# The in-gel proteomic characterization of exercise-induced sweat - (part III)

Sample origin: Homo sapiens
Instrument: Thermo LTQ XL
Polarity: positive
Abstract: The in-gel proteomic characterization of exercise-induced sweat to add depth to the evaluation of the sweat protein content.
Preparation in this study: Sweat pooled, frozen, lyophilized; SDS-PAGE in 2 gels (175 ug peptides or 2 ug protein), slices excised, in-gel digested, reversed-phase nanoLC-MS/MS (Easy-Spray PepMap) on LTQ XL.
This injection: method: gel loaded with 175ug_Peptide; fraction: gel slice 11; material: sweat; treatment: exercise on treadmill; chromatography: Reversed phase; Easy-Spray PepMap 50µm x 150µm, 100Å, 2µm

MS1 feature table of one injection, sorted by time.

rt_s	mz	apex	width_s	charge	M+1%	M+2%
1524	472.288	1.0e5	78	1	19	-
1524	832.489	9.3e4	64	1	31	-
1524	672.404	8.2e4	78	1	32	-
1524	864.492	7.0e4	64	1	33	-
1524	571.356	5.1e4	73	1	22	-
1524	385.256	2.5e4	105	1	23	-
1524	802.431	2.0e4	87	1	36	-
1524	895.422	1.4e4	64	1	53	-
1524	866.468	1.4e4	64	-	-	-
1524	704.383	1.2e4	173	1	32	-
1524	836.431	8.5e3	73	-	-	-
1533	886.475	1.5e4	87	1	37	-
1533	368.230	1.1e4	87	-	-	-
1533	1024.478	9.3e3	55	-	-	-
1551	722.325	8.1e3	106	-	-	-
1560	1065.522	7.7e3	134	1	48	-
1570	743.441	9.0e4	124	1	37	-
1584	1193.484	7.1e3	97	-	-	-
1593	1009.447	1.1e4	27	-	-	-
1593	681.321	8.5e3	51	-	-	-
1602	582.252	8.1e3	70	-	-	-
1611	861.059	3.3e4	37	3	119	-
1611	965.987	1.6e4	56	-	-	-
1611	1192.481	8.6e3	79	2	96	-
1611	966.489	8.3e3	73	-	-	-
1611	835.428	8.1e3	91	-	-	-
1611	652.207	7.2e3	37	-	-	-
1621	1137.027	9.7e3	28	-	-	-
1621	781.410	8.2e3	38	-	-	-
1621	758.019	7.3e3	73	3	131	-
1621	1009.521	7.2e3	73	-	-	-
1630	618.321	1.9e4	46	-	-	-
1630	974.536	1.8e4	55	-	-	-
1630	860.448	1.6e4	64	-	-	-
1630	731.405	1.6e4	64	-	-	-
1657	359.193	5.3e4	45	-	-	-
1657	453.209	1.8e4	36	-	-	-
1657	1100.575	1.7e4	54	-	-	-
1657	611.242	1.2e4	45	-	-	-
1657	1187.008	9.8e3	45	-	-	-
1666	738.397	4.0e5	36	-	-	-
1666	646.352	1.5e4	73	-	-	-
1666	765.355	8.4e3	36	-	-	-
1666	688.388	8.0e3	72	-	-	-
1666	779.353	8.0e3	45	-	-	-
1666	768.362	7.2e3	45	-	-	-
1676	645.368	7.3e4	45	-	-	-
1676	1179.602	5.0e4	45	1	56	19
1676	517.309	4.4e4	64	1	27	-
1676	1016.538	3.8e4	45	1	43	-
1676	371.193	2.0e4	73	-	-	-
1676	759.456	1.4e4	45	-	-	-
1676	628.342	1.4e4	64	1	29	-
1676	405.229	7.8e3	55	-	-	-
1676	601.295	7.7e3	55	-	-	-
1685	828.434	1.3e4	27	-	-	-
1685	874.463	9.4e3	54	1	39	-
1694	1116.529	2.1e4	36	1	47	-
1694	689.321	1.9e4	46	-	-	-
1694	873.444	1.0e4	55	-	-	-
1703	927.495	4.3e4	46	-	-	-
1703	422.156	3.5e4	100	1	27	-
1703	988.472	1.8e4	46	1	37	-
1712	738.886	1.8e4	83	2	86	-
1712	1216.614	1.0e4	92	1	57	-
1721	883.372	6.8e4	55	-	-	-
1721	1284.574	1.7e4	74	-	-	-
1758	490.262	9.4e3	61	-	-	-
1767	846.432	7.4e3	61	-	-	-
1777	1072.477	8.7e3	33	1	36	-
1820	858.930	6.5e4	34	2	75	-
1820	705.317	1.8e4	29	1	24	-
1820	1161.551	1.4e4	34	1	49	-
1820	1475.711	1.3e4	42	1	51	-
1820	1033.492	1.3e4	37	1	48	-
1820	869.921	1.3e4	34	2	71	-
1820	905.434	1.1e4	63	1	61	-
1820	556.309	9.1e3	34	-	-	-
1820	818.402	8.6e3	34	-	-	-
1820	503.257	8.5e3	34	-	-	-
1820	443.225	7.0e3	42	-	-	-
1829	1055.448	9.4e3	45	1	33	-
1829	927.389	9.2e3	24	-	-	-
1856	404.226	2.0e4	23	-	-	-
1856	517.309	1.8e4	23	1	22	-
1856	645.368	8.8e3	30	-	-	-
1856	1109.816	7.3e3	23	-	-	-
1865	1002.585	6.2e4	29	1	43	10
1914	1006.522	3.2e4	24	1	51	18
1914	1028.504	8.3e3	24	1	62	-
1933	761.409	7.6e3	10	2	111	-
1945	1140.566	9.7e3	17	1	77	-
1966	404.226	9.5e3	17	-	-	-
1966	517.309	9.2e3	15	-	-	-
1968	870.505	7.2e3	34	-	-	-
1977	1237.601	1.0e5	40	2	129	-
1977	1181.602	6.9e4	30	1	50	18
1977	692.357	4.4e4	32	-	-	-
1977	1080.554	4.0e4	38	1	54	-
1977	1367.702	3.6e4	28	1	61	-
1977	993.522	2.9e4	38	1	36	-
1977	805.442	2.6e4	38	1	33	-
1977	906.489	2.1e4	38	1	37	-
1977	1249.094	2.1e4	28	-	-	-
1977	907.383	1.8e4	28	-	-	-
1977	1280.670	1.6e4	28	1	51	-
1977	808.314	1.4e4	38	-	-	-
1977	407.123	1.4e4	38	-	-	-
1977	825.402	1.4e4	47	3	121	-
1977	1008.431	1.3e4	28	-	-	-
1977	520.207	1.3e4	28	-	-	-
1977	605.325	1.2e4	28	-	-	-
1977	1249.597	8.1e3	38	-	-	-
1977	1567.819	7.7e3	55	-	-	-
1996	800.421	3.3e4	28	2	74	-
1996	1450.636	1.0e4	28	-	-	-
2023	1020.537	5.0e4	32	1	52	-
2023	1042.519	9.2e3	32	-	-	-
2047	585.299	1.3e4	34	-	-	-
2047	475.251	9.7e3	46	-	-	-
2066	818.421	1.1e4	56	2	115	-
2085	1091.550	2.2e5	27	1	54	-
2085	1106.057	2.1e5	27	2	120	-
2085	663.383	2.1e5	27	1	36	-
2085	403.230	1.9e5	27	-	-	-
2085	791.442	1.6e5	27	1	46	-
2085	516.314	1.6e5	27	-	-	-
2085	1220.593	1.5e5	27	1	60	-
2085	920.485	8.3e4	27	-	-	-
2085	1117.048	7.8e4	27	-	-	-
2085	1203.564	5.2e4	27	1	45	-
2085	801.426	2.9e4	47	-	-	-
2085	386.204	2.6e4	27	-	-	-
2085	372.152	2.4e4	36	-	-	-
2085	1132.513	1.5e4	65	-	-	-
2085	1734.563	8.5e3	120	-	-	-
2095	878.437	7.0e5	36	1	38	9
2095	779.369	6.5e5	36	1	33	-
2095	551.257	2.5e5	36	1	20	-
2095	991.522	2.0e5	36	1	53	13
2095	437.215	1.5e5	36	-	-	-
2095	664.342	1.3e5	36	-	-	-
2095	1120.565	1.2e5	36	1	48	19
2095	409.220	1.0e5	36	-	-	-
2095	666.285	9.9e4	36	-	-	-
2095	1113.566	7.6e4	46	1	30	-
2095	1177.586	6.7e4	36	-	-	-
2095	523.262	5.9e4	36	-	-	-
2095	480.220	5.3e4	36	-	-	-
2095	636.347	4.6e4	46	1	23	-
2095	412.147	3.4e4	36	-	-	-
2095	506.236	3.0e4	36	-	-	-
2095	1292.634	1.6e4	27	-	-	-
2095	761.357	1.3e4	56	-	-	-
2113	934.460	2.2e5	36	1	36	9
2113	1047.544	1.9e5	36	1	52	13
2113	806.401	1.8e5	36	1	26	-
2113	1160.629	1.7e5	36	1	49	16
2113	738.379	1.6e5	36	2	67	-
2113	429.214	1.1e5	28	-	-	-
2113	1289.672	9.2e4	55	1	73	19
2113	678.342	8.1e4	36	1	27	-
2113	1013.601	7.7e4	28	1	40	-
2113	464.246	5.1e4	55	1	13	-
2113	579.274	4.9e4	28	-	-	-
2113	917.434	4.2e4	55	1	42	-
2113	1475.752	4.1e4	28	1	60	-
2113	749.872	3.4e4	28	-	-	-
2113	542.297	2.5e4	46	-	-	-
2113	789.375	1.9e4	28	-	-	-
2113	729.866	1.9e4	28	-	-	-
2113	384.192	1.8e4	28	-	-	-
2113	757.353	1.7e4	28	-	-	-
2113	355.235	1.7e4	37	-	-	-
2113	370.209	9.7e3	55	-	-	-
2131	375.224	2.3e4	37	-	-	-
2131	522.292	1.4e4	37	-	-	-
2131	681.365	1.4e4	64	-	-	-
2131	557.270	1.0e4	92	-	-	-
2140	883.372	1.2e4	149	-	-	-
2140	523.033	8.4e3	74	-	-	-
2140	1734.734	7.5e3	83	-	-	-
2149	1252.583	1.2e5	38	-	-	-
2149	749.370	3.4e4	47	1	34	-
2149	1172.499	3.1e4	28	-	-	-
2149	545.015	2.7e4	93	-	-	-
2149	1125.529	1.9e4	65	-	-	-
2159	752.394	2.0e4	38	-	-	-
2187	1730.226	1.2e4	56	-	-	-
2196	970.972	4.5e5	28	2	105	-
2196	1120.565	7.6e4	37	1	62	20
2196	1420.673	5.7e4	37	1	83	-
2196	1548.732	5.6e4	37	1	76	-
2196	848.403	4.3e4	46	2	99	-
2196	774.869	3.4e4	56	-	-	-
2196	1291.629	3.2e4	37	1	54	-
2196	905.447	2.3e4	37	-	-	-
2196	710.840	2.2e4	65	-	-	-
2196	918.981	1.8e4	37	-	-	-
2196	993.525	1.5e4	37	-	-	-
